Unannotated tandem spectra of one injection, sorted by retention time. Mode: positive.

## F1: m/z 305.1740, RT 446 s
93.0699 14
105.0700 16
107.0857 13
109.0648 15
119.0857 18
121.0648 17
121.1014 13
133.1017 14
135.0806 13
145.1014 16
157.1014 21
159.1170 18
161.0965 14
171.1170 16
173.0962 18
173.1326 13
185.0966 20
185.1329 14
187.1111 11
189.0912 16
199.1116 18
199.1486 13
201.1273 16
203.1073 17
217.1225 11
227.1065 13
227.1433 13
241.1590 16
245.1166 20
245.1535 37
259.1345 12
259.1695 30
269.1537 14
287.1285 15
287.1642 50
305.1740 100

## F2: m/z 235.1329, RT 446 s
81.0701 7
83.0493 16
91.0542 7
93.0699 6
95.0855 6
105.0699 13
107.0856 11
109.0649 6
119.0857 15
121.1013 6
123.0806 7
131.0858 7
133.0650 11
133.1015 15
135.0804 8
145.1015 8
147.0805 12
147.1171 15
149.0963 11
151.0757 11
157.1015 7
161.0604 7
161.0965 10
161.1326 10
165.0909 6
171.1170 14
175.0758 22
175.1120 33
177.0920 6
179.0705 100
179.1056 7
189.1276 31
193.1223 11
207.1385 6
217.1226 40
235.1324 62

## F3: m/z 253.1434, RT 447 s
81.0701 17
83.0493 34
93.0699 13
105.0699 17
107.0856 23
109.0650 26
109.1010 13
119.0853 29
121.1013 14
133.1012 35
135.0803 29
137.0598 80
137.0959 13
139.0758 15
147.0803 13
147.1170 23
149.0963 27
151.0759 16
151.1118 30
153.0909 14
161.0963 100
161.1327 13
165.0914 14
175.1119 59
177.1273 15
179.0718 13
179.1070 60
189.1270 22
193.0860 18
193.1223 56
203.1068 100
207.1380 34
217.1228 24
221.1174 42
235.1330 45
253.1417 37

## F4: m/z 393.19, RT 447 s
95.0855 27
107.0857 30
109.0650 23
119.0859 36
121.0648 23
121.1013 26
133.1015 25
145.1013 25
147.1167 22
157.1012 28
159.1171 26
161.0964 26
171.1169 27
187.1113 23
199.1120 24
205.0845 33
209.1327 24
213.1278 23
227.1071 23
241.1231 23
255.1389 28
287.1642 23
301.1438 23
301.1795 22
311.1635 22
315.1587 43
319.1521 23
329.1751 49
333.1701 31
347.1874 31
357.1696 23
357.2074 23
361.1269 27
361.1658 22
375.1803 59
393.1901 100

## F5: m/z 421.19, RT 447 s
81.0701 10
107.0856 10
109.0650 8
109.1014 9
119.0856 9
121.0652 9
121.1013 15
123.0808 13
133.1014 13
135.0809 8
143.0859 8
145.1014 10
151.0756 12
157.1015 11
159.1171 12
161.0961 9
171.1169 9
173.0965 8
201.1272 9
237.1277 8
255.1388 8
269.1538 14
283.1326 8
297.1482 9
311.1640 11
329.1751 8
339.1957 11
343.1538 11
357.1692 11
357.2072 12
361.1619 8
385.2005 10
389.1596 10
403.1685 18
403.2130 14
421.1842 100

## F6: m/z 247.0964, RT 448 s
121.0649 4
133.0649 4
145.1012 3
149.0600 5
159.0808 5
159.1170 4
163.0391 12
173.0963 4
177.0548 32
187.1119 4
191.0341 20
193.0497 3
201.0911 4
201.1272 4
205.0498 100
211.0755 5
229.0862 10
229.1214 3
247.0966 21

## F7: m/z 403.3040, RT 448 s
93.0699 5
95.0856 3
105.0698 3
107.0855 5
109.0649 4
109.1012 4
112.1123 5
119.0856 4
121.1011 4
131.0855 3
133.1013 4
145.1010 3
147.0804 3
151.0755 3
157.1013 3
159.1171 3
169.1011 3
171.1170 4
173.0959 3
183.1171 3
213.1276 2
227.1068 3
269.1536 2
283.1333 3
283.1684 2
311.1638 3
325.1445 2
325.1795 4
329.1742 4
339.1618 2
339.1965 4
357.1695 4
357.2056 4
385.1626 5
385.2025 5
403.3037 100

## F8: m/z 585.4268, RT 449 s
96.0807 1
133.1018 1
246.2218 35
567.4166 25
585.4268 100

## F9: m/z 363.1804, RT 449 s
81.0701 12
95.0494 11
105.0700 11
107.0857 14
109.0650 12
119.0857 15
133.1011 12
145.1011 13
157.1010 13
159.1172 16
161.0966 14
169.1014 12
171.1170 20
173.1328 12
183.1168 11
185.1325 13
211.1478 13
215.1071 12
225.1288 14
229.1227 12
243.1007 11
243.1387 14
253.1591 12
257.1536 20
267.1382 13
271.1695 21
281.1540 14
285.1477 21
299.1638 44
303.1588 17
317.1383 12
317.1749 27
327.1584 26
327.1971 12
345.1698 48
363.1794 100

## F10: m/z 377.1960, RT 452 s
81.0702 17
93.0702 16
95.0856 13
105.0702 14
107.0856 19
119.0854 19
131.0858 14
133.1011 19
135.0805 14
145.1014 18
157.1016 15
159.1171 15
161.0962 13
171.1171 14
183.1174 14
197.1329 16
211.1491 13
215.1066 13
243.1382 17
253.1226 13
257.1176 13
271.1333 16
281.1534 13
285.1489 16
295.1690 16
299.1644 19
313.1431 14
313.1796 27
317.1747 14
331.1542 16
331.1910 22
341.1753 30
345.1663 19
359.1483 23
359.1861 39
377.1955 100

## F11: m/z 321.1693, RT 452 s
93.0700 14
95.0856 16
105.0700 16
107.0856 22
109.0650 13
109.1013 14
119.0855 22
121.1012 18
133.1013 17
145.1010 18
149.0966 14
155.1068 25
157.1015 21
159.1169 23
161.0963 15
171.1169 14
173.0962 21
173.1324 17
175.1119 18
177.0914 19
187.1117 16
197.1332 19
201.0913 17
211.1480 15
215.1071 15
215.1430 19
219.1388 13
229.1223 17
229.1593 17
243.1373 24
257.1537 29
261.1486 22
275.1639 40
285.1483 25
303.1585 59
321.1683 100

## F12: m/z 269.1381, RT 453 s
91.0542 3
93.0700 5
107.0857 4
117.0700 8
121.0650 3
131.0857 15
133.0650 7
135.0806 82
145.0650 14
149.0963 14
159.0807 18
163.0756 10
177.0912 100
187.0756 11
205.0862 53
209.1170 6
219.1020 18
237.1124 16

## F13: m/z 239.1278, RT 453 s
83.0493 37
85.0285 7
93.0700 6
95.0857 6
99.0443 5
105.0702 5
107.0856 9
109.0650 5
109.1013 24
111.0807 8
119.0858 11
121.1013 9
123.0805 7
123.1167 4
133.1014 12
135.0803 8
137.0600 8
137.0962 7
139.0755 11
147.1167 6
151.1121 16
153.0912 19
161.0964 10
163.0757 5
165.0914 5
175.1121 7
175.1479 4
179.1070 53
181.0860 19
193.1224 19
197.1174 97
203.1075 5
207.1131 4
221.1175 24
221.1528 10
239.1277 100

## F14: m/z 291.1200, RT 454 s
95.0854 14
107.0858 15
109.0649 12
113.0964 10
119.0858 9
121.1016 9
123.0806 11
131.0860 10
133.1017 14
135.0804 19
145.1014 16
155.1069 23
157.1014 12
159.1167 11
161.0964 10
171.1167 18
173.0963 10
173.1330 10
185.0958 11
185.1325 16
189.0914 10
189.1271 13
203.1431 10
213.1275 15
217.1228 10
227.1436 12
231.1013 10
231.1385 22
245.1161 12
245.1536 24
255.1380 12
259.1328 11
273.1125 20
273.1488 30
273.1844 19
291.1217 100

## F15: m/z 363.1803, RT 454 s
95.0853 16
105.0700 14
107.0857 18
109.0647 16
119.0856 19
131.0855 13
133.1013 14
145.1016 18
157.1011 16
159.1170 15
161.0968 13
171.1169 16
173.0964 15
187.1120 15
197.1324 16
201.0906 16
201.1278 15
211.1119 16
229.1229 15
239.1432 13
243.1380 21
257.1537 22
267.1389 13
271.1331 14
271.1691 17
281.1537 14
285.1486 21
299.1638 34
303.1589 23
317.1752 30
327.1596 21
327.1948 13
331.1541 17
345.1699 46
345.2069 15
363.1792 100

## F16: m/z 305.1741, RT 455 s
107.0855 16
109.0647 17
119.0856 13
131.0858 12
133.1015 13
135.0806 15
145.1015 18
151.0753 11
157.1016 16
159.0807 10
159.1168 24
163.0754 28
171.1174 17
173.0961 11
175.1118 13
177.1275 32
181.0860 24
185.1324 14
187.1121 15
199.1122 19
199.1482 12
201.1272 16
205.1227 35
221.1173 11
227.1433 13
229.1221 10
241.1587 18
245.1180 11
245.1537 23
247.1331 19
259.1337 11
259.1693 35
269.1538 13
287.1274 11
287.1638 46
305.1738 100

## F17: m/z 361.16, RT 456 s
81.0702 11
84.0809 10
95.0857 10
105.0702 7
107.0858 9
119.0856 7
121.1016 7
133.1011 8
135.0804 8
145.1014 8
149.0963 8
157.1015 21
159.1169 7
161.0968 8
171.1171 7
173.0963 8
173.1323 9
175.1124 8
185.0961 7
185.1326 8
195.1168 6
203.1071 12
213.1280 7
225.1279 7
227.1440 7
255.1382 9
269.1534 10
283.1693 14
297.1480 13
297.1840 9
301.1798 9
315.1591 13
325.1795 9
343.1538 16
343.1916 17
361.1631 100

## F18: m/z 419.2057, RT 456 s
81.0702 6
83.0493 5
93.0701 5
95.0856 7
105.0701 7
107.0858 8
109.0651 8
109.1014 4
119.0854 7
121.1012 7
123.0807 8
135.0807 7
145.1015 6
149.0969 6
157.1014 6
159.1175 6
161.0967 8
169.1010 5
171.1173 8
173.0957 6
175.0748 5
175.1122 8
183.1168 7
197.1320 6
295.1350 5
295.1686 5
309.1858 6
313.1804 5
337.1793 5
355.1911 9
359.1866 6
373.2018 8
383.1854 8
387.1405 8
401.1967 11
419.2053 100

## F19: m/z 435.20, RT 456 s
81.0703 16
93.0701 15
95.0493 15
95.0858 15
97.0651 8
105.0704 13
107.0858 22
109.0650 15
119.0857 15
121.1013 18
131.0856 9
133.1011 17
135.0808 14
137.0599 9
145.1011 18
147.0801 14
147.1171 8
149.0964 9
151.0757 8
157.1016 19
159.1174 20
161.0963 15
169.1015 9
171.1170 8
173.0964 8
183.1171 9
195.1174 8
199.1129 8
203.1067 14
297.1488 8
357.1697 14
371.1849 15
389.2000 12
403.1758 19
417.1900 23
435.2013 100

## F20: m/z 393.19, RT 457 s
93.0702 16
95.0492 18
105.0701 15
107.0856 19
109.0649 15
109.1014 14
119.0858 21
121.1012 15
133.1014 20
135.0807 17
145.1010 14
157.1014 16
159.0806 15
161.0960 22
171.1172 17
173.1328 15
187.1124 14
191.1068 13
199.1116 15
217.1229 17
241.1229 15
245.1174 17
255.1382 14
269.1526 20
283.1334 15
287.1639 14
297.1492 14
311.1636 17
315.1575 22
329.1761 20
333.1697 17
347.1869 22
357.1697 16
361.1644 15
375.1774 37
393.1904 100

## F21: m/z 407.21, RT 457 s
81.0702 20
93.0701 19
95.0858 23
105.0700 20
107.0858 27
109.0649 28
119.0859 26
121.1015 23
123.0804 22
131.0858 21
133.1013 27
135.0807 21
145.1013 26
157.1013 20
159.1170 23
171.1169 26
173.0966 21
177.0910 21
183.1170 28
185.1328 20
195.1176 19
227.1432 20
229.1230 23
255.1380 27
283.1689 25
301.1787 21
325.1813 25
329.1396 22
329.1755 24
343.1920 41
361.2018 21
371.1855 32
375.1426 32
389.1571 29
389.1984 38
407.2081 100

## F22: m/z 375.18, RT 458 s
81.0703 7
93.0699 7
95.0492 8
105.0702 8
107.0857 9
109.0649 10
119.0857 9
121.1015 8
123.0806 7
133.1014 10
137.0598 7
145.1017 8
157.1016 10
159.1172 7
161.0962 8
171.1172 8
173.0965 8
183.1174 10
195.1172 10
197.1332 7
199.1120 9
223.1490 8
255.1387 8
283.1685 12
287.1638 7
293.1541 7
311.1635 11
311.1998 7
313.1781 10
315.1592 8
329.1744 16
339.1590 9
339.1955 10
357.1706 20
357.2071 18
375.1785 100

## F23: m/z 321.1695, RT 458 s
81.0701 7
95.0856 8
105.0702 7
107.0857 9
109.0650 8
119.0857 8
121.1015 7
123.0804 6
133.1015 8
145.1014 10
157.1015 9
159.1169 8
161.0965 6
171.1161 8
173.0961 7
173.1328 9
175.1120 6
187.1124 9
191.1076 7
197.1330 6
199.1118 6
201.1271 8
203.1067 6
215.1070 8
215.1434 7
229.1592 10
243.1380 9
257.1536 15
261.1118 6
261.1487 8
275.1639 14
285.1486 12
285.1842 8
303.1591 27
303.1950 9
321.1679 100

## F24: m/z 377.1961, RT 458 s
93.0700 13
95.0856 14
105.0702 13
107.0856 18
109.0648 19
119.0856 16
133.1013 17
157.1015 13
171.1170 17
173.0963 15
189.0911 14
208.0817 16
211.1124 16
213.1280 13
225.1277 17
229.1227 14
243.1384 13
257.1544 14
267.1382 13
271.1700 14
285.1491 15
285.1846 13
299.1278 17
299.1636 16
313.1434 13
313.1799 27
317.1383 13
317.1743 13
331.1530 13
331.1906 20
341.1756 17
345.1338 13
345.1700 15
359.1480 25
359.1861 38
377.1956 100

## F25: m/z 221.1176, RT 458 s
83.0494 19
105.0700 3
109.0650 8
119.0857 4
133.1014 7
137.0599 39
147.0808 3
147.1172 4
161.0964 7
165.0549 100
175.1122 6
193.1225 6
203.1068 5
221.1173 23

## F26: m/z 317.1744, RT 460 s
97.0649 12
105.0700 9
107.0858 12
119.0857 12
131.0857 12
135.0804 9
141.0548 23
143.0858 12
145.1012 13
147.0804 9
151.1119 17
155.0857 18
157.1015 20
159.0652 8
159.1170 9
161.0960 9
169.1017 9
173.0962 10
183.1168 12
187.0608 18
197.1328 30
211.1484 10
215.1434 29
219.1020 21
229.1231 8
239.1450 12
243.1205 15
253.1600 9
257.1583 10
267.1374 16
271.1692 18
285.1512 13
299.1278 9
299.1640 26
299.2006 15
317.1747 100

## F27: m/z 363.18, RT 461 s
81.0701 15
93.0699 15
95.0858 15
105.0700 13
107.0854 14
109.0650 12
109.1013 12
119.0857 20
133.1011 17
143.0858 11
145.1009 14
149.0964 12
157.1013 14
159.0810 11
159.1170 14
161.0962 13
171.1169 13
173.0963 14
175.1122 11
187.1123 13
199.1122 14
201.1269 11
229.1221 11
243.1376 15
257.1540 18
267.1382 12
271.1689 13
281.1538 16
285.1484 18
299.1640 29
303.1585 15
317.1750 25
327.1595 21
331.1547 13
345.1702 46
363.1795 100

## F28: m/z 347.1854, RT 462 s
81.0702 11
93.0699 12
95.0856 9
107.0856 13
119.0853 12
121.1015 9
133.1016 9
135.0804 8
145.1015 13
151.0758 9
157.1014 10
159.1171 8
161.0963 8
171.1171 12
173.0965 9
183.1173 10
197.1331 8
199.1116 13
203.1073 15
213.1278 9
223.1484 10
227.1070 10
241.1227 10
241.1593 12
255.1388 10
255.1749 10
269.1541 10
283.1691 26
287.1278 8
287.1643 15
301.1441 12
301.1800 26
311.1640 16
329.1382 10
329.1749 42
347.1846 100

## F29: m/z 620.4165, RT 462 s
79.0542 3
81.0703 10
82.0654 3
83.0494 8
93.0700 12
95.0857 10
100.0758 100
101.0596 3
105.0701 4
107.0857 9
109.1013 5
118.0864 61
119.0857 8
121.1013 13
123.0441 25
123.1168 3
131.0857 10
133.1015 11
135.1167 4
145.1016 4
151.0396 3
157.1022 4
159.1173 3
161.1327 4
173.1327 3
175.1482 4
184.0732 9
447.3433 4
566.3835 3
584.3957 16
602.4063 89
620.4146 13

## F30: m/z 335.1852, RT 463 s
81.0701 16
95.0856 19
105.0700 18
107.0856 39
109.1015 18
119.0857 26
121.1013 19
131.0859 16
133.1011 26
145.1012 22
147.1171 18
157.1014 18
159.1170 28
171.1168 23
173.0967 20
187.1120 21
201.1274 25
215.1078 19
215.1430 18
217.1228 17
225.1644 17
229.1227 18
229.1591 17
243.1373 23
257.1530 23
271.1331 22
271.1694 43
275.1645 17
289.1439 17
289.1793 36
299.1640 31
299.1996 16
303.1576 17
317.1385 30
317.1749 65
335.1845 100

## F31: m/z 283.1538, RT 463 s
75.0444 35
81.0701 8
83.0858 7
85.0286 24
93.0700 8
95.0856 8
107.0858 20
109.1012 9
117.0701 11
119.0860 9
121.1014 25
125.0962 23
135.0805 12
139.0757 11
139.1120 31
141.0548 29
145.0654 9
145.1017 12
149.0599 15
149.0963 11
159.0805 12
159.1168 8
163.1118 10
173.0962 7
177.0913 100
177.1265 11
181.1223 12
187.1124 8
191.1070 9
205.1226 19
209.1178 7
219.1022 14
223.1329 31
251.1282 12
265.1438 7
283.1561 34

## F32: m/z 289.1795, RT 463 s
95.0854 23
105.0702 15
107.0856 20
109.0649 15
109.1013 14
119.0858 24
131.0862 18
133.1012 26
143.0858 16
145.1015 34
149.0964 15
151.0755 20
157.1012 19
159.1172 28
169.1008 19
171.1171 15
173.0964 28
183.1172 21
185.1324 22
187.1120 35
189.1275 20
201.1266 21
211.1124 16
211.1487 17
213.1274 27
215.1068 22
229.1203 27
229.1580 36
231.1386 20
243.1376 30
243.1748 24
253.1581 21
257.1274 17
271.1331 22
271.1694 77
289.1794 100

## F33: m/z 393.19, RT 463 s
95.0496 18
95.0862 19
105.0706 16
107.0861 22
109.0654 15
109.1017 16
119.0856 23
121.1019 21
123.0810 21
133.1019 15
135.0809 16
145.1021 15
151.0758 16
157.1021 17
159.1178 17
171.1181 17
175.1126 15
177.0910 16
187.1123 17
195.1185 16
199.1124 14
209.1336 14
215.1070 18
255.1390 16
269.1547 17
301.1443 15
311.1652 16
315.1591 25
319.1522 33
329.1753 18
333.1700 16
343.1544 15
357.1707 24
357.2079 14
375.1807 33
393.1908 100

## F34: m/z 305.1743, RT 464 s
107.0857 15
109.0650 14
119.0856 13
121.0652 12
125.0964 13
135.0805 27
145.1016 17
151.0756 11
157.1011 13
159.1173 12
161.0962 16
163.0755 53
171.1171 16
173.0961 12
173.1329 13
179.1066 13
185.1332 15
187.1120 16
199.1124 12
199.1481 13
201.1279 13
203.1069 18
205.1226 48
221.1177 22
227.1429 13
229.1231 13
241.1581 12
245.1167 11
245.1539 27
247.1327 12
259.1329 11
259.1687 23
269.1538 16
287.1283 12
287.1642 49
305.1739 100

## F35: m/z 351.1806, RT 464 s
93.0698 30
95.0855 41
107.0856 43
109.0650 33
109.1012 39
119.0856 42
121.1012 33
133.1013 29
135.0806 29
145.1012 44
157.1017 34
159.1173 42
171.1171 31
173.0964 29
173.1330 30
187.1121 31
189.1279 32
203.1064 29
213.1282 37
217.1227 33
227.1432 36
231.1017 32
231.1382 37
245.1533 52
259.1363 35
259.1680 34
269.1532 39
273.1484 69
287.1643 51
287.2005 32
305.1750 56
315.1586 50
315.1962 49
333.1694 96
333.2070 29
351.1794 100

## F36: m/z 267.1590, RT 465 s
81.0701 11
83.0493 15
93.0702 22
95.0856 19
97.0649 32
105.0698 13
109.0649 16
109.1014 13
119.0856 18
121.1011 14
123.0805 20
133.1016 16
139.0760 13
147.0810 16
147.1169 15
151.0761 18
151.1126 15
161.0962 11
161.1329 15
165.0915 22
171.1172 11
175.0754 11
175.1121 21
189.0912 14
189.1276 29
193.1225 37
203.1438 11
207.1018 12
207.1381 94
217.1229 43
221.1539 14
222.1860 18
231.1383 13
235.1330 100
249.1481 25
267.1592 95

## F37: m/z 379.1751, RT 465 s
93.0702 16
105.0701 14
107.0858 16
109.0654 15
109.1015 13
119.0858 20
121.1016 17
133.1015 18
145.1013 14
157.1012 15
159.1171 15
163.0761 13
171.1166 21
173.0964 20
175.1119 17
189.0917 15
197.1323 14
199.1126 17
209.1325 13
213.1274 13
241.1230 17
255.1388 14
269.1534 18
273.1494 20
287.1625 15
301.1437 14
301.1796 18
315.1595 22
319.1544 14
333.1708 21
343.1534 16
343.1919 24
347.1478 17
361.1624 28
361.2026 22
379.1739 100

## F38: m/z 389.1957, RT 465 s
81.0702 7
91.0545 6
93.0700 6
95.0491 5
95.0857 6
107.0858 7
109.0650 5
109.1015 5
119.0857 7
121.1015 7
133.1015 7
135.0804 3
145.1014 8
157.1014 6
159.1170 5
171.1175 6
173.0966 8
175.1124 6
185.1334 6
195.1184 5
209.1333 3
211.1474 6
215.1074 3
241.1228 5
283.1670 5
297.1834 3
307.1696 5
311.1637 7
325.1798 10
329.1749 3
343.1909 6
353.1765 5
371.1473 5
371.1843 20
371.2225 5
389.1974 100

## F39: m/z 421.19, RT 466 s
81.0702 12
91.0545 7
93.0698 13
95.0856 14
105.0700 12
107.0856 18
109.0649 12
109.1015 15
119.0856 16
121.1013 17
123.0804 17
131.0861 8
133.1014 13
135.0807 14
145.1017 18
149.0962 7
159.0812 8
161.0969 12
173.0965 7
173.1330 14
175.1110 7
177.0909 7
255.1378 7
283.1333 13
301.1428 7
311.1646 7
343.1551 13
357.1698 7
357.2076 11
371.1866 12
385.2023 7
389.1562 12
389.1961 14
403.1701 13
403.2114 20
421.1843 100

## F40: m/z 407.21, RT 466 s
81.0701 27
93.0701 19
95.0856 25
105.0701 20
107.0858 23
109.0650 23
119.0858 19
121.1014 21
123.0810 21
131.0855 22
133.1016 20
135.0809 18
145.1015 22
157.1017 29
159.1170 20
161.0963 20
171.1172 27
173.0966 26
199.1125 21
213.1281 20
227.1066 19
241.1231 23
243.1375 18
269.1538 19
283.1696 19
301.1442 19
325.1792 21
329.1750 27
343.1894 22
347.1860 25
357.1702 18
371.1865 27
375.1432 30
389.1572 22
389.2004 43
407.2078 100

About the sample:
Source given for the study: environmental samples
Mass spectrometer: Q Exactive
Method: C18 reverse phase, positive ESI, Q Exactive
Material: seawater dissolved organic matter
Extract: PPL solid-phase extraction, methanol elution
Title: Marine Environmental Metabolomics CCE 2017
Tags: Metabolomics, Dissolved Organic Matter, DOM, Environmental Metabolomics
